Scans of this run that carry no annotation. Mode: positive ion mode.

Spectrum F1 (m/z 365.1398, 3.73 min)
119.086 15
150.064 19
151.040 15
165.058 19
227.059 25
233.080 17
233.125 19
245.071 51
263.083 27
271.084 26
289.098 84
309.171 28
345.167 16
347.183 20
349.201 69
363.149 21
363.182 71
365.143 100

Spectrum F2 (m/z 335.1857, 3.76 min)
105.035 76
106.038 11
145.018 31
149.060 28
160.992 42
163.029 24
179.003 52
181.041 7
197.014 48
207.056 35
215.024 42
225.066 9
230.071 100
249.045 28
267.056 53
285.066 49
318.211 9
335.185 72

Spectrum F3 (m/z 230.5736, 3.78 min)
77.040 9
100.993 5
105.035 100
106.039 12
145.018 7
147.985 9
149.061 41
150.065 7
160.993 60
163.029 7
165.995 8
179.003 57
180.007 5
184.006 9
197.014 66
198.019 6
215.025 52
216.029 5

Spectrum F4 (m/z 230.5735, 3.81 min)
77.041 8
105.035 100
106.039 12
145.019 6
147.985 9
149.061 44
150.065 8
160.993 60
161.996 5
163.030 6
165.996 9
179.003 63
180.006 5
184.006 9
197.014 70
198.017 8
215.025 57
216.029 5

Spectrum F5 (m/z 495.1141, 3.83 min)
151.040 8
160.993 24
163.029 6
179.003 31
197.014 34
215.025 37
249.045 35
267.056 100
268.060 12
279.141 6
285.023 19
285.067 90
286.070 13
287.020 7
297.151 8
303.033 44
304.037 6
305.031 15

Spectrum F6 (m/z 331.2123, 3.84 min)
77.040 1
105.035 12
145.018 2
149.061 8
160.992 4
163.030 3
179.003 6
181.040 2
197.014 6
207.056 2
215.024 6
225.069 1
230.073 8
249.046 2
267.057 5
285.067 4
329.197 7
331.212 100

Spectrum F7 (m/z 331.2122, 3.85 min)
105.035 12
145.019 2
149.061 6
150.064 1
160.993 3
163.030 3
179.003 4
181.041 1
197.014 5
207.056 1
215.025 5
225.068 1
230.072 5
249.045 1
267.058 2
285.067 3
329.196 12
331.212 100

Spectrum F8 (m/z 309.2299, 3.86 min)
105.035 100
106.037 10
145.019 13
149.061 25
160.992 36
163.030 14
179.004 33
181.041 6
197.015 31
198.017 7
207.056 17
212.988 7
215.025 43
230.071 59
249.043 9
267.057 28
285.067 26
307.150 6

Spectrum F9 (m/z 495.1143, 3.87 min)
151.040 7
160.993 13
179.004 17
197.014 20
215.025 21
249.046 20
267.057 51
268.059 7
283.088 45
285.023 12
285.067 52
286.071 7
289.146 7
301.099 100
302.102 14
303.034 26
305.030 8
319.109 26

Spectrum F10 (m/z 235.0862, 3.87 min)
77.039 5
105.035 100
106.037 14
112.994 6
132.976 10
145.021 7
145.101 6
149.060 23
160.992 7
163.030 10
174.064 9
179.002 11
187.073 6
197.014 9
204.969 7
212.985 8
215.025 10
233.080 51

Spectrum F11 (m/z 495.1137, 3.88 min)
160.993 27
179.004 35
197.014 45
215.025 48
249.046 32
263.083 11
267.057 100
268.061 15
283.088 39
283.154 9
285.023 15
285.067 99
286.071 10
301.100 77
302.102 12
303.034 48
305.030 12
319.110 18

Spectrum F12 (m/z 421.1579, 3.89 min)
105.035 22
106.040 3
149.061 100
150.064 10
179.002 3
197.013 6
211.067 15
211.098 8
215.025 4
229.077 32
230.078 3
233.084 4
247.087 31
248.089 3
249.044 3
267.056 4
285.068 4
421.159 8

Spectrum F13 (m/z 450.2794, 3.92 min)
89.062 25
197.014 16
209.072 11
221.050 18
229.075 19
233.080 90
234.083 18
237.108 19
239.058 63
239.129 31
241.143 18
249.044 12
257.072 84
267.056 13
275.084 100
276.086 13
285.068 21
433.262 14

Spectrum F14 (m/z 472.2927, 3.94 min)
73.031 14
89.061 46
102.070 10
123.043 8
124.081 9
133.087 44
177.112 24
233.080 100
234.086 15
247.092 11
261.113 76
263.128 36
265.143 53
266.147 10
267.056 12
267.160 12
295.138 26
469.274 10

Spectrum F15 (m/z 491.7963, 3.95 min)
89.062 27
133.086 59
160.993 36
177.116 42
179.002 31
197.013 38
215.025 53
233.081 65
249.045 34
267.056 100
279.164 28
281.138 25
281.175 44
285.022 32
285.068 95
301.100 25
303.036 65
489.271 39

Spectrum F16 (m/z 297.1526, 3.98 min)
105.036 30
107.051 11
131.051 13
132.058 11
133.064 6
149.063 11
160.992 43
179.003 39
197.014 40
199.077 20
211.077 100
212.082 23
215.024 21
225.093 30
237.094 12
241.088 9
279.141 9
295.155 18

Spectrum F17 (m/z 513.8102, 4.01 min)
89.062 35
133.088 36
160.991 9
177.113 13
197.013 9
215.026 8
221.141 10
233.079 24
267.063 11
277.102 8
285.069 14
301.094 10
303.120 26
303.159 9
305.140 100
306.143 16
307.155 17
511.247 9

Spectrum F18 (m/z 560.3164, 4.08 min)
89.063 5
133.088 7
144.080 5
177.114 3
233.081 4
243.092 2
259.088 3
261.104 3
277.101 3
337.109 6
347.182 3
349.165 4
349.202 3
351.178 3
557.308 6
557.817 3
558.303 3
560.316 100

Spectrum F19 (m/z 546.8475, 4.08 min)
89.061 14
133.087 17
166.091 3
177.113 8
233.082 20
234.080 3
261.103 4
321.175 3
335.185 8
336.196 3
337.108 100
337.201 2
338.111 23
339.113 5
515.280 3
544.299 3
544.800 2
545.291 5

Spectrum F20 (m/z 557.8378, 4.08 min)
89.061 53
133.087 100
144.079 25
149.061 17
177.115 50
225.083 19
233.082 45
243.094 41
259.092 18
261.103 51
277.097 33
347.155 22
347.184 27
349.166 43
349.204 37
351.180 29
385.196 21
555.325 17

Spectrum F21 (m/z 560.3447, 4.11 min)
73.031 20
80.057 18
89.062 63
102.069 30
113.063 9
124.082 30
133.087 100
155.101 9
177.114 42
233.083 17
249.149 29
293.137 11
337.107 41
347.150 11
349.171 28
349.203 18
351.180 12
351.223 12

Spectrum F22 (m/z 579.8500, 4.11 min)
87.047 20
89.061 76
102.070 14
133.089 99
144.079 38
153.057 13
166.090 44
177.113 100
221.142 31
233.077 28
265.157 16
267.159 40
277.101 22
337.109 25
365.154 17
367.148 14
367.220 16
577.302 17

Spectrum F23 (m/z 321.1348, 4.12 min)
95.088 1
101.062 1
123.044 2
137.098 1
145.103 2
149.062 2
160.993 1
161.099 2
163.031 2
163.074 1
179.002 2
197.016 1
199.098 2
217.124 2
229.157 1
306.209 1
319.158 3
321.135 100

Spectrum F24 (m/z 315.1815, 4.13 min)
98.978 4
105.035 34
106.039 4
107.052 6
107.086 2
108.054 2
149.062 80
150.065 5
158.998 3
201.007 2
215.028 2
315.182 100

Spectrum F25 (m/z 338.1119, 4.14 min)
107.051 84
107.088 37
139.078 45
141.092 55
149.099 34
151.042 41
160.994 80
163.081 36
167.033 34
179.006 100
197.013 74
215.025 54
279.161 37
319.202 34
322.202 41
335.184 43
336.196 50
338.114 55

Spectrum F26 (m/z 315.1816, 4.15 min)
97.029 3
98.977 12
105.035 17
107.051 20
108.054 2
116.989 3
124.994 2
149.062 33
150.065 2
158.999 8
177.009 3
183.000 4
201.009 5
219.019 3
249.029 2
249.083 3
267.095 3
315.181 100

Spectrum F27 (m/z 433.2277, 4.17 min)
107.051 100
131.051 79
133.066 19
147.083 24
149.061 15
157.067 16
159.083 14
173.062 21
173.098 15
185.062 15
187.114 24
189.129 15
203.072 18
233.081 21
307.173 32
349.186 11
361.184 15
433.226 17

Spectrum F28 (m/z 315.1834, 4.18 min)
81.072 2
93.072 2
97.029 2
98.978 4
105.036 26
106.038 2
107.051 7
123.083 2
133.102 2
137.099 1
149.062 53
150.066 3
159.000 4
177.009 2
183.001 3
189.013 3
255.161 4
315.183 100

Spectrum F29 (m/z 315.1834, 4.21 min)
93.072 3
98.977 4
105.036 48
106.040 7
107.051 9
107.087 4
133.068 5
141.093 3
149.063 100
150.066 12
159.001 3
189.009 3
197.015 2
201.011 3
227.064 3
255.160 10
313.170 18
315.183 77

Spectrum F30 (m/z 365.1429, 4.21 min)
99.046 20
159.120 16
163.031 19
165.055 16
165.096 19
167.072 18
197.015 18
207.104 18
219.010 31
233.081 15
249.114 40
307.155 16
328.231 19
346.244 68
349.205 25
363.184 100
363.224 20
365.140 52

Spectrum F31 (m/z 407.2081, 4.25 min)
111.045 6
125.097 6
167.071 7
219.148 6
227.128 15
233.117 14
237.163 11
245.139 8
249.112 7
251.128 100
252.131 20
265.143 9
293.139 24
309.168 8
389.200 21
405.194 33
405.227 19
407.208 83

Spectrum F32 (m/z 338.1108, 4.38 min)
105.036 12
107.050 8
107.088 13
111.081 8
123.081 14
131.088 8
135.081 11
149.098 8
153.092 11
179.002 8
179.107 8
197.016 12
215.025 26
302.178 9
335.186 40
336.190 100
336.255 16
338.111 9

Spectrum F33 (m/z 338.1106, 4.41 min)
105.034 4
105.071 5
107.087 5
109.067 10
123.084 4
125.061 6
149.012 5
149.101 6
151.077 4
163.114 4
179.004 6
197.015 14
215.023 9
267.058 7
320.201 4
335.187 24
336.189 100
338.108 13

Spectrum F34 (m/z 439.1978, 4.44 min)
79.058 4
149.060 7
151.078 4
193.121 5
195.065 9
197.017 5
209.117 5
217.075 4
231.053 5
233.081 100
249.067 8
285.066 5
420.276 5
436.246 16
437.219 19
437.255 40
437.288 37
439.197 38

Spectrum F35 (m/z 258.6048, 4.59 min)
105.035 100
106.038 11
112.993 5
147.985 5
160.993 57
161.995 5
163.077 30
165.996 5
175.008 5
179.003 67
180.006 6
184.007 5
193.019 5
197.014 73
198.018 6
211.028 5
215.025 68
216.028 5

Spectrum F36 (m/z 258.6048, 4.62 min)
77.040 5
105.035 100
106.038 12
112.992 5
147.984 5
160.993 49
161.996 4
163.077 23
165.996 5
179.003 50
180.006 4
184.006 4
193.019 4
197.014 59
198.018 5
211.029 4
215.024 52
216.028 4

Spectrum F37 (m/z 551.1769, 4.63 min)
160.992 29
179.003 37
197.013 41
215.024 46
255.056 8
277.077 35
295.087 90
296.091 11
313.054 41
313.099 86
314.059 8
314.103 13
315.051 13
331.064 100
332.069 12
333.062 31
515.201 7
549.314 8

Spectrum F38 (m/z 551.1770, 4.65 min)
160.992 26
179.003 32
197.014 43
215.024 45
237.045 8
255.056 10
277.077 33
295.088 94
296.091 15
313.054 38
313.098 85
314.058 7
314.102 12
315.052 13
331.064 100
332.067 15
333.062 29
515.199 11

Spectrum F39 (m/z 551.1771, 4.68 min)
160.992 23
179.003 33
197.014 38
215.024 42
237.045 7
255.056 8
277.077 35
295.088 100
296.091 16
313.054 35
313.098 89
314.103 13
315.052 11
331.064 96
332.068 16
333.062 29
399.114 9
515.197 15

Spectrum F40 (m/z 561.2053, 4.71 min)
160.992 15
179.004 18
197.014 25
215.024 26
261.111 24
262.114 6
277.077 17
295.088 45
296.090 7
313.099 49
314.102 8
321.167 7
323.083 100
323.187 7
324.086 15
341.093 55
342.098 7
515.198 5

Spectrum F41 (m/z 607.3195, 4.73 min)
229.076 4
247.088 7
251.099 4
261.112 10
269.108 7
287.120 7
333.174 4
351.187 9
365.139 5
366.142 6
367.143 4
367.209 5
369.197 59
370.201 13
371.202 4
387.208 100
388.211 22
607.318 9

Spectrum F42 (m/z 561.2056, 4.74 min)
160.992 14
179.003 17
197.012 18
215.022 25
233.080 9
261.111 53
277.077 16
295.086 46
313.098 42
321.168 19
323.083 100
323.185 9
324.086 14
325.162 13
341.094 75
342.097 12
353.233 20
515.198 10

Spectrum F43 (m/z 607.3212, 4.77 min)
247.090 7
261.112 18
269.107 7
287.122 7
351.188 14
353.232 6
365.141 10
366.141 12
367.145 4
367.180 5
367.213 6
369.198 100
370.201 20
371.201 4
387.208 85
388.209 11
605.299 4
607.316 10

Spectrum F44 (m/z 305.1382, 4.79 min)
81.070 5
95.052 4
107.086 6
119.086 4
151.078 5
159.116 5
160.993 13
173.052 4
179.002 17
183.100 16
197.014 11
201.082 4
215.024 9
229.079 5
233.068 5
247.084 6
288.245 5
305.137 100

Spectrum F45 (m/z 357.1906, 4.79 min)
105.034 11
105.071 13
107.086 9
109.101 14
113.097 10
115.057 12
119.085 10
121.103 11
131.085 12
133.102 13
135.082 10
157.101 11
160.994 17
163.076 20
163.112 10
215.024 17
277.216 9
357.189 100

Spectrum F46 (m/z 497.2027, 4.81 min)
117.071 4
175.113 4
259.096 4
261.111 100
262.115 11
317.138 4
377.159 8
378.165 2
437.181 12
438.185 3
497.202 11

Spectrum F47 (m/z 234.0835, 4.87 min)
91.056 15
105.035 47
117.072 9
131.000 11
153.024 54
155.041 12
160.989 11
165.023 12
171.035 47
183.033 15
189.044 41
191.039 17
193.041 11
197.014 15
201.044 31
209.049 49
215.024 9
227.060 100

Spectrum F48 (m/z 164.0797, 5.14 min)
77.041 18
84.962 10
95.051 8
105.035 100
106.039 7
122.022 2
124.088 6

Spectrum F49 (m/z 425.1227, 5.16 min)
97.065 3
101.062 6
105.035 24
109.066 3
113.061 5
121.104 6
125.097 4
145.050 4
149.060 27
159.068 3
163.077 51
197.013 4
197.107 4
215.026 6
233.080 4
247.117 8
423.241 11
425.123 100

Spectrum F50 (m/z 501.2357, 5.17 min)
95.050 4
111.081 2
117.072 3
143.085 4
149.060 2
159.116 6
161.096 2
183.117 3
201.127 6
227.129 3
233.081 3
245.140 2
257.044 3
261.111 100
262.114 16
265.142 5
293.174 2
499.275 2

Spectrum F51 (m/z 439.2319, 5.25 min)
105.035 10
105.069 6
111.084 7
121.065 12
125.098 7
131.089 6
133.101 8
136.086 5
149.060 11
173.096 6
229.081 5
233.079 37
245.073 13
263.082 12
436.275 41
437.242 18
437.284 12
439.231 100

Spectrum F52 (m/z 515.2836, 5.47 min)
125.097 3
189.117 3
203.179 2
233.081 3
261.111 8
267.156 8
268.165 2
269.136 100
270.140 20
271.147 3
277.181 4
287.078 2
305.165 3
307.188 4
309.201 2
355.216 3
513.258 3
513.323 3

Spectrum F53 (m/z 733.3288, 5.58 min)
95.050 14
117.069 13
129.070 9
131.085 11
143.086 11
155.086 8
167.085 8
169.100 20
183.116 9
195.117 44
199.113 8
211.149 18
235.147 20
253.159 100
254.160 22
313.180 63
314.181 18
373.199 16

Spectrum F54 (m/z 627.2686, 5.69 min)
213.112 31
227.060 10
227.128 77
245.069 12
263.081 18
401.149 11
439.163 59
440.167 13
453.180 22
457.174 33
458.177 14
471.187 10
624.035 96
624.426 17
625.040 16
625.253 14
625.320 13
627.267 100

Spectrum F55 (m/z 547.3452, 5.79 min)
95.085 1
123.082 1
163.029 1
191.058 1
191.107 1
227.127 1
233.078 3
261.109 2
335.215 1
337.104 13
337.223 1
338.109 2
339.116 1
341.193 1
487.329 2
545.288 1
545.358 3
547.344 100

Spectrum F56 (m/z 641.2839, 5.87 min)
227.061 11
227.127 100
228.127 7
245.068 20
261.108 5
263.079 30
301.098 13
335.221 6
337.233 6
397.154 9
415.164 19
453.178 97
454.180 23
471.189 48
472.193 12
638.378 8
639.354 8
641.282 100

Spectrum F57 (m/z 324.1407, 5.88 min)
107.051 16
131.085 15
133.066 28
136.049 11
151.074 47
160.989 22
161.059 71
162.062 16
175.074 17
176.083 100
177.090 17
179.000 24
189.088 15
192.100 12
197.010 17
201.088 15
215.019 12
259.166 17

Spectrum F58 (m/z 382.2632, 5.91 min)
171.062 100
172.066 9
173.078 22
179.000 2
213.035 5
245.071 3
259.167 3
382.263 45

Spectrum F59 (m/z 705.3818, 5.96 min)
141.091 5
153.131 3
184.072 4
311.124 6
333.200 3
335.220 3
357.205 3
365.137 7
389.187 4
395.237 3
397.222 5
415.167 3
415.239 3
459.249 2
461.262 3
703.329 4
703.409 4
705.381 100

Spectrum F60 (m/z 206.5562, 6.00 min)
56.968 3
77.039 13
81.036 6
95.049 3
105.034 100
106.037 9
117.001 9
118.981 3
147.982 16
160.990 71
161.993 5
165.994 21
179.001 54
180.004 10
184.005 21
197.012 95
198.016 7
202.012 7

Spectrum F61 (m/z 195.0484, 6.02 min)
77.039 21
93.002 6
95.048 7
105.001 5
105.034 100
106.037 7
107.048 25
107.083 5
117.001 7
135.045 17
147.981 11
160.991 44
165.994 15
179.001 54
184.005 6

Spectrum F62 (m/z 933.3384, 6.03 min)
451.036 4
469.046 10
470.049 2
619.223 100
620.226 34
621.225 11
622.227 2
637.233 11
638.236 4

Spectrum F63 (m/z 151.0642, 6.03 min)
77.039 26
78.043 3
81.034 2
95.049 10
105.034 100
106.037 14
149.059 18

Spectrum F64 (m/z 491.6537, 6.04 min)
105.034 55
106.037 4
149.059 87
150.063 9
160.991 8
179.001 9
197.011 11
215.022 10
249.043 6
267.053 9
285.063 8
334.094 100
335.097 12
345.064 5
371.079 21
389.089 10
475.105 47
476.108 13

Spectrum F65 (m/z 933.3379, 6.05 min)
451.035 4
469.046 11
470.050 2
619.223 100
620.226 33
621.224 11
622.225 2
637.233 11
638.236 4

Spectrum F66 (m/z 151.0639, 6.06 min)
77.039 25
78.043 3
81.034 2
95.050 10
105.034 100
106.037 14
149.059 16

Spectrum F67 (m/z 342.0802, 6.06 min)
77.040 5
81.035 3
105.034 100
106.037 8
149.059 74
150.062 9
163.075 4
182.973 6
194.973 8
200.983 5
212.983 12
214.985 4
220.989 8
230.995 4
238.999 14
265.011 11
267.011 4
283.025 13

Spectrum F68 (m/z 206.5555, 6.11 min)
77.040 10
95.048 6
105.033 100
106.037 5
108.974 3
117.001 6
147.983 16
160.990 44
161.993 4
164.984 3
165.992 15
179.001 72
184.003 17
197.011 70
198.012 8
202.016 4
204.967 4

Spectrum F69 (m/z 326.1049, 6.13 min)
105.034 92
106.038 7
135.117 3
149.059 100
150.061 12
163.025 2
173.017 2
181.033 6
182.036 3
199.044 6
200.046 3
207.049 4
208.049 3
225.059 9
251.074 3
267.052 2
303.071 5
311.071 5

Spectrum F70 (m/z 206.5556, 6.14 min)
77.039 20
93.068 3
95.049 11
105.033 98
105.070 4
106.039 5
147.982 16
160.991 62
161.994 7
165.995 8
179.000 77
180.003 4
182.992 3
184.001 11
197.011 100
198.019 5
201.006 3
202.015 8

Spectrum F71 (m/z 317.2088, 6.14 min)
105.033 45
106.037 4
149.059 100
150.062 11

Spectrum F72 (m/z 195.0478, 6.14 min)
77.038 6
93.001 5
95.049 5
105.033 100
106.034 7
107.051 14
117.001 6
135.043 14
147.983 13
160.989 80
165.992 26
179.000 59
184.004 14

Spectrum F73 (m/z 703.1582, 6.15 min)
149.059 6
197.010 2
215.020 2
249.042 2
267.052 5
285.063 5
371.076 3
389.044 40
390.046 7
391.042 13
407.054 100
408.058 19
409.052 33
410.055 4

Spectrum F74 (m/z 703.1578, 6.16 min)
149.059 9
179.001 3
197.011 4
215.022 3
249.042 2
267.052 5
285.063 6
371.078 3
389.044 39
390.046 7
391.041 13
407.054 100
408.058 19
409.052 37
410.056 5

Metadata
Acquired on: maXis
Sample: material: swab
Project: International Space Station Swab Testing - Maxis
Accession: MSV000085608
